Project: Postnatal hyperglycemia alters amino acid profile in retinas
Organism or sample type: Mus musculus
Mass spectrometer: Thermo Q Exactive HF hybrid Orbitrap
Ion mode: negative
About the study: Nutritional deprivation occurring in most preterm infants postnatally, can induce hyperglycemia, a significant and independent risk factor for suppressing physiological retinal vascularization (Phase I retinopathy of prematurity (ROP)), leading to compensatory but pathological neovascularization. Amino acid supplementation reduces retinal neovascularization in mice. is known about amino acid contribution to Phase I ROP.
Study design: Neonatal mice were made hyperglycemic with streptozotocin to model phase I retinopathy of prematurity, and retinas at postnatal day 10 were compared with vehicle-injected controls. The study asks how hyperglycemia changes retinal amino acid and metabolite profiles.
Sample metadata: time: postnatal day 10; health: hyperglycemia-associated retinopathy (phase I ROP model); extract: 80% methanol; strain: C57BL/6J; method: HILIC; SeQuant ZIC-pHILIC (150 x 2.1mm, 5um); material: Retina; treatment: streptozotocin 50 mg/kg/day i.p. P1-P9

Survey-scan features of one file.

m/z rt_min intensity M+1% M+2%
108.0190 1.30 1.8e5 - -
198.0775 1.30 1.6e5 14 -
172.0617 1.30 1.5e5 9 -
173.0821 1.30 1.5e5 13 -
165.0770 1.30 1.2e5 - -
161.0820 1.30 1.2e5 - -
96.0555 1.30 1.0e5 - -
200.0931 1.30 9.8e4 - -
161.0457 1.30 9.8e4 - -
84.0191 1.30 9.7e4 - -
162.0773 1.30 9.6e4 - -
225.0886 1.30 9.4e4 - -
158.0460 1.30 9.0e4 - -
135.0663 1.30 8.9e4 - -
164.0817 1.30 7.4e4 - -
183.0665 1.30 7.0e4 - -
243.0993 1.30 6.9e4 11 -
117.0194 1.30 6.3e4 - -
188.0931 1.30 6.2e4 - -
203.0928 1.30 6.2e4 - -
151.0613 1.30 6.0e4 - -
211.0728 1.30 6.0e4 - -
119.0602 1.30 6.0e4 - -
164.0566 1.30 5.8e4 - -
252.0997 1.30 5.3e4 - -
229.0835 1.30 5.2e4 - -
187.0726 1.30 4.8e4 - -
80.0242 1.30 4.7e4 - -
137.0456 1.30 4.6e4 - -
189.0883 1.30 4.5e4 - -
218.1039 1.30 4.5e4 - -
143.0351 1.30 4.1e4 - -
257.1150 1.30 3.8e4 - -
178.0723 1.30 3.5e4 - -
231.0991 1.30 3.4e4 - -
122.0711 1.30 3.3e4 - -
147.0300 1.30 3.2e4 - -
139.0613 1.30 3.1e4 - -
119.0350 1.30 2.9e4 - -
170.0461 1.30 2.8e4 - -
168.0767 1.30 2.7e4 - -
220.0831 1.30 2.6e4 - -
181.0720 1.30 2.6e4 - -
152.0817 1.30 2.5e4 - -
95.0602 1.30 2.3e4 - -
282.1104 1.30 2.3e4 - -
206.0673 1.30 1.9e4 - -
219.0878 1.30 1.8e4 - -
121.0282 1.43 4.3e4 - -
204.9123 1.43 3.3e4 - -
106.0200 1.46 9.8e4 - -
108.0320 1.46 3.9e4 - -
107.0150 1.46 3.3e4 - -
106.0590 1.53 6.9e4 - -
119.0349 1.58 2.7e4 - -
143.0350 1.58 2.5e4 - -
272.0182 1.65 2.8e4 - -
121.0282 1.67 4.0e4 - -
119.0350 1.67 3.0e4 - -
134.0711 1.69 1.3e5 - -
106.0204 1.69 9.6e4 - -
148.0616 1.69 6.6e4 - -
200.0568 1.69 4.8e4 - -
143.0351 1.69 3.9e4 - -
149.0820 1.69 2.9e4 - -
134.0540 1.69 2.8e4 - -
217.0834 1.69 2.7e4 - -
179.0564 1.69 2.7e4 - -
123.0300 1.69 2.5e4 - -
137.0708 1.69 2.3e4 - -
148.0697 1.69 2.0e4 - -
106.0597 1.71 1.1e5 - -
176.0566 1.71 3.8e4 - -
145.9823 1.71 3.1e4 - -
320.8949 1.71 2.7e4 - -
124.0004 1.71 2.6e4 - -
206.9489 1.71 2.5e4 - -
151.0694 1.71 2.3e4 - -
204.0881 1.74 8.5e4 9 -
201.0884 1.74 4.8e4 - -
164.0647 1.74 4.0e4 - -
107.0548 1.74 3.6e4 - -
119.0350 1.74 2.8e4 - -
141.0657 1.74 2.7e4 - -
269.1151 1.74 2.7e4 - -
197.0570 1.74 2.6e4 - -
179.0927 1.74 2.2e4 - -
268.9239 1.76 3.1e4 - -
156.9419 1.76 2.2e4 - -
82.0286 1.80 1.1e5 - -
84.0442 1.80 2.5e4 - -
154.9461 1.85 2.5e4 - -
144.9742 1.89 1.5e5 - -
76.9688 1.89 4.8e4 - -
206.9490 1.89 3.2e4 - -
134.9718 1.89 2.8e4 - -
173.9563 1.89 2.1e4 - -
228.9311 1.92 1.7e5 - -
184.9669 1.92 6.9e4 - -
121.0282 1.92 3.8e4 - -
